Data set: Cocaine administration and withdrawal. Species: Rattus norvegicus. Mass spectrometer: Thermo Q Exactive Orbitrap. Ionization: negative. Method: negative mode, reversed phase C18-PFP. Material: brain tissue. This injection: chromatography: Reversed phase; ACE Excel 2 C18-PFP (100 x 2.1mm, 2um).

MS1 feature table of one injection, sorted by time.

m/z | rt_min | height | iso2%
683.0 | 2.13 | 7.3e4 | 13
874.9 | 2.13 | 5.8e4 | -
518.2 | 2.13 | 5.1e4 | -
644.9 | 2.13 | 4.6e4 | 12
712.9 | 2.13 | 9.0e5 | 9
712.3 | 2.13 | 3.1e5 | -
356.1 | 2.14 | 1.9e6 | 4
564.9 | 2.14 | 6.6e5 | -
751.9 | 2.14 | 5.4e4 | 16
194.1 | 2.14 | 5.3e4 | -
208.1 | 2.15 | 2.8e6 | 2
417.1 | 2.15 | 6.0e5 | 7
416.2 | 2.15 | 2.9e5 | -
722.0 | 2.15 | 1.4e5 | 16
563.9 | 2.15 | 1.3e5 | -
395.2 | 2.15 | 7.1e4 | -
439.3 | 2.15 | 5.2e4 | -
648.4 | 2.15 | 4.3e4 | -
365.1 | 2.15 | 4.2e5 | 4
207.3 | 2.15 | 4.1e5 | -
573.9 | 2.15 | 1.5e5 | -
573.2 | 2.15 | 7.5e4 | -
412.1 | 2.16 | 2.9e5 | -
549.2 | 2.16 | 7.4e4 | -
411.1 | 2.16 | 6.6e4 | -
203.1 | 2.17 | 2.3e6 | 1
407.0 | 2.17 | 7.1e5 | 3
544.1 | 2.17 | 4.3e5 | 6
839.1 | 2.17 | 4.8e4 | 25
178.1 | 2.17 | 4.4e4 | -
272.1 | 2.18 | 1.1e5 | 8
429.2 | 2.18 | 1.0e5 | 9
633.3 | 2.18 | 8.5e4 | -
427.2 | 2.18 | 8.4e4 | -
241.2 | 2.19 | 5.5e4 | -
222.1 | 2.19 | 5.0e4 | 8
356.2 | 2.22 | 1.9e5 | -
416.2 | 2.23 | 5.3e4 | -
249.1 | 2.26 | 2.3e5 | 2
499.0 | 2.26 | 5.6e4 | 7
176.0 | 2.27 | 5.7e4 | -
423.2 | 2.29 | 5.4e4 | 14
194.0 | 2.29 | 6.4e5 | 1
388.9 | 2.29 | 3.9e4 | 15
122.0 | 2.36 | 4.1e4 | -
389.2 | 2.38 | 4.9e4 | 10
444.1 | 2.40 | 5.1e4 | -
269.1 | 2.40 | 4.7e4 | 9
851.2 | 2.42 | 6.6e4 | 18
231.1 | 2.44 | 6.3e4 | -
380.1 | 2.50 | 4.3e4 | 7
822.7 | 2.53 | 3.9e4 | -
225.2 | 2.56 | 5.3e4 | -
309.1 | 2.57 | 7.4e4 | 7
414.1 | 2.60 | 2.7e5 | 5
422.0 | 2.62 | 6.0e4 | -
858.2 | 2.63 | 7.5e4 | 6
389.1 | 2.63 | 3.8e5 | 9
755.1 | 2.64 | 3.9e4 | -
814.9 | 2.72 | 1.1e5 | 10
446.1 | 2.72 | 8.2e4 | 11
414.1 | 2.73 | 5.3e5 | 5
828.8 | 2.73 | 7.0e4 | 12
187.0 | 2.74 | 9.9e4 | 7
400.2 | 2.76 | 4.2e5 | 4
800.9 | 2.76 | 8.9e4 | 12
823.2 | 2.76 | 3.8e4 | 29
422.2 | 2.77 | 4.4e4 | -
739.1 | 2.83 | 1.5e5 | 4
821.0 | 2.88 | 1.1e5 | -
421.1 | 2.88 | 8.2e4 | 19
818.9 | 2.88 | 7.9e4 | -
181.0 | 2.88 | 5.4e4 | 28
620.2 | 2.88 | 4.7e4 | -
336.1 | 2.88 | 4.4e4 | 14
198.0 | 2.89 | 5.2e6 | -
200.0 | 2.89 | 1.6e6 | 1
396.8 | 2.89 | 9.1e5 | -
398.9 | 2.89 | 5.0e5 | 24
419.1 | 2.89 | 1.4e5 | -
471.1 | 2.89 | 8.3e4 | 10
822.9 | 2.89 | 5.0e4 | -
618.1 | 2.89 | 3.8e4 | -
736.0 | 2.91 | 6.5e4 | -
443.9 | 2.91 | 4.1e4 | -
362.1 | 2.92 | 1.9e5 | 3
898.0 | 2.92 | 7.7e4 | -
537.1 | 2.92 | 7.4e4 | 14
360.1 | 2.92 | 5.7e5 | -
245.1 | 2.92 | 3.3e5 | 2
605.9 | 2.92 | 1.5e5 | -
491.0 | 2.92 | 5.8e4 | -
607.9 | 2.92 | 5.5e4 | 8
720.3 | 2.92 | 3.9e4 | -
723.0 | 2.93 | 2.1e5 | 24
991.2 | 2.93 | 5.4e4 | 9
720.9 | 2.94 | 3.0e5 | -
743.1 | 2.94 | 5.5e4 | -
745.2 | 2.94 | 4.4e4 | -
888.7 | 2.95 | 5.9e4 | -
